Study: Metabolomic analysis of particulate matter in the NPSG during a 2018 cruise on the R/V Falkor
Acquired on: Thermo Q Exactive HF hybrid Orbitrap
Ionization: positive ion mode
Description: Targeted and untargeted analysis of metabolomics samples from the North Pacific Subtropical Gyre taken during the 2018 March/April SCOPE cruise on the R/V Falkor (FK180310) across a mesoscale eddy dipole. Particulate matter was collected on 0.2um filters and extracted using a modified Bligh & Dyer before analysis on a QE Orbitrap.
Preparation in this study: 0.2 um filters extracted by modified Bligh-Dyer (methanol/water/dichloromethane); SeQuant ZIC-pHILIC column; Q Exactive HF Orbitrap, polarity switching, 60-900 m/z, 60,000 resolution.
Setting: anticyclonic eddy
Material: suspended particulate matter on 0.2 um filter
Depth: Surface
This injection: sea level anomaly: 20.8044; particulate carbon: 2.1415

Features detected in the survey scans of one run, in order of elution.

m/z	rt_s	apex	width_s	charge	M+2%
218.103	747	4.1e4	11	-	-
95.049	748	8.6e4	11	-	-
83.086	748	4.3e4	10	-	-
179.143	749	5.1e4	39	-	-
116.118	750	5.7e4	30	-	-
299.149	750	5.6e4	28	-	-
184.105	750	5.2e4	32	-	-
216.123	750	4.8e4	26	-	-
348.238	750	4.8e4	13	-	-
279.001	750	4.2e4	13	-	-
297.049	750	4.1e4	5	-	-
188.128	751	1.5e5	204	-	-
212.986	751	9.7e4	190	-	-
169.046	751	5.9e4	72	-	-
115.557	751	5.6e4	9	-	-
172.116	751	5.0e4	8	-	-
153.102	751	4.2e4	21	-	-
185.154	752	5.3e4	24	-	-
354.939	752	5.2e4	47	-	-
126.091	752	4.8e4	16	-	-
225.123	752	4.7e4	16	-	-
289.165	752	4.6e4	7	-	-
308.207	752	4.5e4	5	-	-
336.326	752	4.3e4	7	-	-
299.185	752	3.9e4	5	-	-
284.149	752	3.8e4	6	-	-
160.012	753	5.7e4	44	-	-
98.097	753	5.3e4	15	-	-
173.117	753	5.3e4	37	-	-
496.918	753	5.3e4	16	-	-
325.201	753	5.2e4	48	-	-
202.108	753	4.9e4	47	-	-
368.228	753	4.6e4	20	-	-
272.186	753	4.6e4	23	-	-
228.131	753	4.5e4	12	-	-
330.191	753	4.3e4	11	-	-
220.118	753	4.1e4	18	-	-
95.049	754	9.1e4	7	-	-
84.045	755	5.4e4	17	-	-
95.546	755	5.0e4	27	-	-
163.033	755	1.3e5	164	-	-
313.143	755	5.8e4	42	-	-
378.249	756	5.0e4	22	-	-
140.997	756	4.0e4	9	-	-
224.037	757	5.9e4	82	-	-
154.005	757	5.4e4	61	-	-
83.050	757	5.2e4	22	-	-
206.078	757	4.3e4	9	-	-
300.180	757	4.2e4	7	-	-
139.087	757	3.9e4	14	-	-
106.038	758	3.8e4	5	-	-
109.076	759	8.0e4	49	-	-
96.081	759	7.8e4	197	-	-
140.082	759	6.3e4	52	-	-
112.051	759	5.1e4	36	-	-
99.092	759	4.9e4	16	-	-
140.015	759	4.4e4	6	-	-
167.071	760	4.1e4	13	-	-
107.050	761	4.6e4	9	-	-
327.180	762	4.5e4	21	-	-
120.972	763	4.5e4	14	-	-
294.155	763	3.9e4	9	-	-
249.185	763	3.8e4	10	-	-
165.064	764	1.6e5	13	-	-
95.050	764	8.8e4	10	-	-
227.200	764	4.2e4	14	-	-
247.166	764	4.2e4	13	-	-
501.913	764	3.8e4	9	-	-
118.035	765	1.1e5	127	-	-
151.148	765	6.6e4	54	-	-
390.249	765	4.9e4	43	-	-
264.180	765	4.5e4	10	-	-
422.238	765	4.3e4	11	-	-
143.030	765	4.3e4	14	-	-
279.159	765	4.0e4	7	-	-
221.117	765	3.9e4	9	-	-
224.055	765	3.8e4	6	-	-
148.097	765	3.8e4	11	-	-
378.248	765	4.4e4	7	-	-
286.165	765	4.3e4	8	-	-
274.201	765	3.8e4	10	-	-
271.190	767	3.9e4	10	-	-
63.064	768	1.8e5	81	-	-
408.259	768	4.5e4	7	-	-
127.112	769	4.1e4	9	-	-
95.049	770	8.1e4	14	-	-
203.150	770	5.7e4	11	-	-
154.005	770	4.9e4	5	-	-
142.007	770	3.9e4	5	-	-
167.143	772	5.1e4	22	-	-
84.081	772	3.8e4	11	-	-
165.064	773	1.0e5	9	-	-
149.096	773	9.5e4	296	-	-
112.076	774	2.5e5	428	-	-
348.967	774	2.2e5	7	1	29
213.112	774	1.5e5	328	-	-
473.958	774	1.2e5	7	-	-
260.988	774	8.7e4	12	-	-
327.993	774	8.0e4	4	-	-
283.283	774	7.6e4	26	-	-
304.977	774	7.6e4	7	-	-
107.050	774	4.3e4	9	-	-
379.938	774	1.3e5	64	-	-
235.913	774	1.2e5	125	-	-
369.050	774	7.1e4	22	-	-
137.060	774	4.6e4	13	-	-
287.149	774	4.6e4	39	-	-
207.102	774	4.5e4	15	-	-
130.159	775	1.3e5	14	-	-
158.154	775	1.1e5	202	-	-
269.138	775	9.8e4	308	-	-
264.013	775	5.2e4	8	-	-
182.045	775	5.0e4	6	-	-
225.123	775	4.5e4	7	-	-
177.948	776	8.9e4	62	-	-
267.159	777	1.0e5	268	-	-
341.196	778	7.7e4	179	-	-
177.054	778	7.3e4	22	-	-
313.165	779	4.5e4	12	-	-
339.345	780	1.9e5	267	-	-
354.925	780	9.0e4	30	-	-
368.958	781	1.5e5	22	-	-
553.870	781	7.1e4	27	-	-
263.994	781	6.8e4	14	-	-
345.989	782	2.0e5	23	-	-
409.969	782	1.4e5	19	-	-
261.997	782	1.3e5	61	-	-
512.897	782	9.9e4	30	-	-
685.827	782	8.3e4	28	-	-
263.036	782	7.5e4	54	-	-
602.889	782	6.1e4	6	-	-
334.971	782	6.1e4	13	-	-
368.905	783	2.4e5	32	-	-
690.971	783	1.1e5	19	-	-
584.813	783	8.9e4	38	-	-
251.916	783	8.7e4	29	-	-
192.102	783	6.8e4	203	-	-
311.185	783	6.8e4	52	-	-
510.846	783	2.7e5	33	-	-
598.893	783	2.5e5	21	-	-
880.488	783	2.3e5	16	1	-
650.501	783	2.3e5	15	1	-
551.873	783	1.9e5	29	-	-
135.032	783	1.9e5	25	-	-
678.887	783	1.5e5	23	-	-
683.830	783	1.3e5	29	-	-
699.808	783	1.2e5	20	-	-
251.985	783	1.2e5	72	-	-
563.893	783	1.1e5	19	-	-
537.893	783	9.3e4	25	-	-
816.949	783	8.8e4	15	-	-
760.451	783	7.7e4	9	-	-
826.984	783	7.7e4	16	-	-
220.970	783	7.3e4	63	-	-
826.885	784	2.8e5	22	-	-
103.051	784	2.8e5	33	-	-
584.913	784	2.7e5	24	-	-
232.991	784	2.5e5	28	-	-
222.008	784	2.5e5	61	-	-
700.860	784	2.4e5	31	1	72
310.952	784	2.4e5	25	-	-
814.901	784	2.4e5	17	-	-
336.001	784	2.2e5	39	-	-
364.013	784	2.2e5	20	-	-
367.971	784	2.1e5	31	-	-
461.928	784	2.1e5	43	-	-
73.532	784	2.1e5	39	-	-
134.027	784	1.7e5	27	-	-
482.967	784	1.7e5	25	-	-
597.959	784	1.7e5	25	-	-
335.964	784	1.4e5	30	-	-
472.878	784	1.3e5	31	-	-
462.929	784	1.1e5	16	-	-
115.557	784	1.0e5	20	-	-
817.947	784	1.0e5	15	-	-
264.031	784	9.9e4	53	-	-
680.884	784	9.8e4	14	-	-
817.849	784	9.8e4	31	-	-
828.881	784	9.2e4	17	-	-
196.133	784	9.0e4	22	-	-
179.981	784	8.5e4	61	-	-
823.490	784	8.0e4	17	-	-
270.975	784	7.8e4	13	-	-
235.938	784	6.7e4	8	-	-
191.107	784	6.2e4	137	-	-
880.987	784	6.0e4	8	-	-
109.076	784	5.5e4	11	-	-
370.902	784	5.3e4	6	-	-
290.269	784	5.2e4	11	-	-
249.185	784	5.1e4	6	-	-
701.804	784	4.9e4	6	-	-
111.039	785	2.8e5	39	-	-
396.914	785	2.8e5	53	-	-
609.863	785	2.3e5	29	1	65
395.950	785	2.1e5	25	-	-
815.853	785	1.5e5	26	-	-
577.973	785	1.5e5	14	-	-
464.877	785	1.5e5	31	-	-
712.953	785	1.4e5	22	-	-
179.010	785	1.2e5	32	-	-
711.991	785	1.2e5	19	-	-
626.889	785	1.0e5	30	-	-
716.835	785	9.8e4	27	-	-
235.950	785	8.1e4	48	-	-
195.088	785	7.9e4	94	-	-
438.912	785	7.7e4	25	-	-
473.957	785	7.6e4	13	-	-
254.961	785	6.3e4	13	-	-
179.054	785	5.8e4	7	-	-
249.020	786	2.6e5	23	-	-
421.902	786	2.5e5	51	-	-
713.888	786	2.0e5	23	-	-
513.894	786	1.9e5	22	-	-
535.506	786	1.1e5	15	-	-
579.871	786	1.1e5	21	-	-
874.446	786	1.1e5	20	1	-
712.891	786	9.5e4	10	-	-
463.925	786	9.1e4	33	-	-
710.993	786	9.0e4	17	-	-
702.954	786	8.0e4	8	-	-
381.971	786	8.0e4	50	-	-
485.896	786	7.5e4	11	-	-
628.886	786	6.9e4	19	-	-
581.865	786	6.7e4	11	-	-
881.985	786	6.3e4	5	-	-
225.148	786	5.2e4	14	-	-
163.112	786	5.1e4	5	-	-
369.955	787	2.3e5	30	-	-
294.938	787	2.1e5	35	-	-
477.906	787	1.8e5	47	-	-
535.895	787	1.7e5	25	1	-
625.840	787	1.7e5	29	-	-
145.986	787	1.7e5	495	-	-
568.836	787	1.3e5	30	-	-
512.878	787	1.1e5	24	-	-
512.843	787	8.8e4	31	-	-
374.932	787	8.1e4	32	-	-
765.994	787	7.2e4	11	-	-
570.834	787	6.4e4	16	-	-
250.026	788	2.5e5	23	-	-
88.113	788	1.3e5	587	-	-
87.092	788	1.2e5	5	-	-
462.979	788	1.0e5	19	-	-
798.823	788	8.8e4	27	-	-
278.012	788	8.6e4	56	-	-
482.002	788	7.0e4	11	-	-
321.984	788	6.4e4	19	-	-
103.956	789	8.8e4	613	-	-
165.064	789	6.1e4	11	-	-
108.081	789	6.0e4	18	-	-
219.978	789	6.0e4	44	-	-
134.025	790	1.7e5	29	-	-
241.003	790	1.6e5	52	-	-
498.862	790	9.7e4	33	-	-
587.860	790	9.2e4	28	-	-
627.837	790	7.4e4	15	-	-
409.931	791	1.0e5	34	-	-
767.491	791	8.6e4	17	-	-
95.049	791	8.1e4	9	-	-
199.133	791	6.6e4	292	-	-
280.958	792	9.8e4	43	-	-
95.546	792	7.7e4	29	-	-
800.820	792	6.1e4	6	-	-
227.294	792	5.0e4	10	-	-
585.863	793	1.3e5	35	-	-
279.961	793	1.0e5	43	-	-
302.196	793	6.7e4	7	-	-
266.007	794	7.8e4	75	-	-
263.994	794	5.5e4	9	-	-
350.965	794	4.8e4	8	-	-
220.024	794	1.2e5	51	-	-
391.284	794	7.0e4	119	-	-
196.133	794	6.2e4	89	-	-
325.201	794	5.3e4	47	-	-
163.112	796	6.9e4	180	-	-
254.962	796	5.8e4	9	-	-
182.045	796	5.1e4	14	-	-
137.060	797	5.3e4	21	-	-
296.935	797	5.2e4	11	-	-
186.112	798	9.2e4	215	-	-
398.911	798	7.9e4	29	-	-
183.138	798	5.1e4	7	-	-
192.102	799	5.8e4	13	-	-
246.133	800	5.5e4	14	-	-
349.968	800	4.7e4	4	-	-
112.084	801	5.1e4	10	-	-
214.144	801	4.6e4	8	-	-
247.025	802	1.1e5	36	-	-
95.049	802	7.8e4	16	-	-
210.112	802	7.3e4	97	-	-
158.154	802	7.3e4	374	-	-
209.154	802	5.8e4	86	-	-
177.091	802	5.2e4	10	-	-
149.132	802	5.0e4	4	-	-
310.310	802	4.4e4	8	-	-
237.149	804	1.0e5	281	-	-
172.097	804	5.6e4	7	-	-
297.170	804	5.5e4	8	-	-
316.175	804	4.7e4	10	-	-
321.984	804	4.5e4	9	-	-
161.970	804	2.4e5	65	-	-
239.164	804	6.1e4	127	-	-
113.096	804	4.2e4	6	-	-
167.071	805	7.0e4	67	-	-
128.071	805	5.5e4	13	-	-
263.994	805	5.2e4	8	-	-
167.143	805	4.8e4	8	-	-
226.107	805	4.2e4	7	-	-
198.149	808	5.7e4	130	-	-
165.127	810	5.5e4	49	-	-
142.123	810	4.7e4	5	-	-
213.099	811	1.2e5	69	-	-
436.879	811	1.2e5	56	-	-
340.944	811	8.6e4	63	-	-
178.123	811	6.1e4	23	-	-
229.107	811	5.6e4	170	-	-
122.071	811	5.4e4	5	-	-
245.138	811	5.4e4	52	-	-
181.086	812	1.3e5	326	-	-
194.085	813	1.1e5	49	-	-
147.117	813	6.9e4	77	-	-
295.191	813	4.6e4	5	-	-
168.102	814	9.0e4	331	-	-
165.064	814	8.7e4	15	-	-
95.049	814	8.4e4	19	-	-
233.915	814	1.3e5	463	-	-
364.962	814	7.4e4	63	-	-
226.180	814	7.4e4	170	-	-
398.910	814	6.3e4	14	-	-
269.175	814	6.2e4	110	-	-
108.081	814	6.0e4	266	-	-
253.180	814	4.9e4	14	-	-
404.987	815	9.6e4	61	-	-
365.957	815	8.9e4	63	-	-
140.107	815	5.0e4	13	-	-
224.128	816	7.9e4	83	-	-
96.045	816	7.3e4	290	-	-
166.098	816	6.4e4	100	-	-
192.102	818	5.1e4	160	-	-
322.946	819	1.8e5	58	-	-
322.934	819	6.3e4	24	-	-
196.097	819	6.2e4	79	-	-
130.050	819	5.5e4	30	-	-
115.059	819	5.3e4	11	-	-
273.133	820	6.3e4	31	-	-
214.144	820	5.7e4	32	-	-
260.988	821	1.0e5	36	-	-
223.023	821	6.4e4	8	-	-
251.128	821	5.8e4	32	-	-
297.170	821	5.7e4	35	-	-
165.114	821	5.3e4	7	-	-
185.154	821	5.1e4	6	-	-
209.048	821	5.1e4	14	-	-
256.263	821	4.3e4	5	-	-
299.981	822	2.6e5	62	-	-
385.935	822	1.2e5	50	-	-
110.060	822	1.0e5	391	-	-
183.034	822	1.0e5	105	-	-
177.091	822	6.1e4	56	-	-
228.131	822	5.2e4	33	-	-
301.978	822	5.0e4	19	-	-
272.149	822	4.6e4	20	-	-
363.960	823	2.4e5	64	-	-
243.978	823	6.2e4	34	-	-
261.133	823	4.4e4	24	-	-
386.931	823	1.5e5	63	-	-
217.107	823	1.0e5	312	-	-
149.060	823	6.5e4	105	-	-
551.873	823	4.9e4	5	-	-
223.133	824	8.9e4	106	-	-
283.283	824	7.5e4	83	-	-
183.138	824	6.1e4	102	-	-
153.127	824	4.8e4	77	-	-
184.105	824	4.7e4	15	-	-
137.060	824	4.6e4	16	-	-
199.097	826	1.6e5	268	-	-
281.920	826	7.4e4	47	-	-
253.180	826	5.1e4	11	-	-
221.117	826	4.8e4	9	-	-
258.955	827	1.7e5	42	-	-
264.144	827	7.9e4	206	-	-
332.207	827	7.6e4	142	-	-
135.117	827	7.5e4	177	-	-
179.143	827	5.4e4	83	-	-
292.139	827	4.1e4	15	-	-
348.967	828	2.7e5	44	1	33
141.091	828	2.2e5	487	-	-
286.001	828	1.6e5	43	-	-
253.143	828	1.1e5	292	-	-
283.154	828	1.0e5	279	-	-
400.912	828	9.9e4	29	-	-
304.977	828	9.6e4	52	-	-
301.165	828	8.5e4	87	-	-
244.975	828	7.8e4	33	-	-
241.107	828	7.5e4	49	-	-
169.050	828	7.5e4	152	-	-
163.075	828	6.9e4	201	-	-
341.196	828	6.3e4	130	-	-
167.143	828	5.4e4	8	-	-
246.134	828	5.4e4	249	-	-
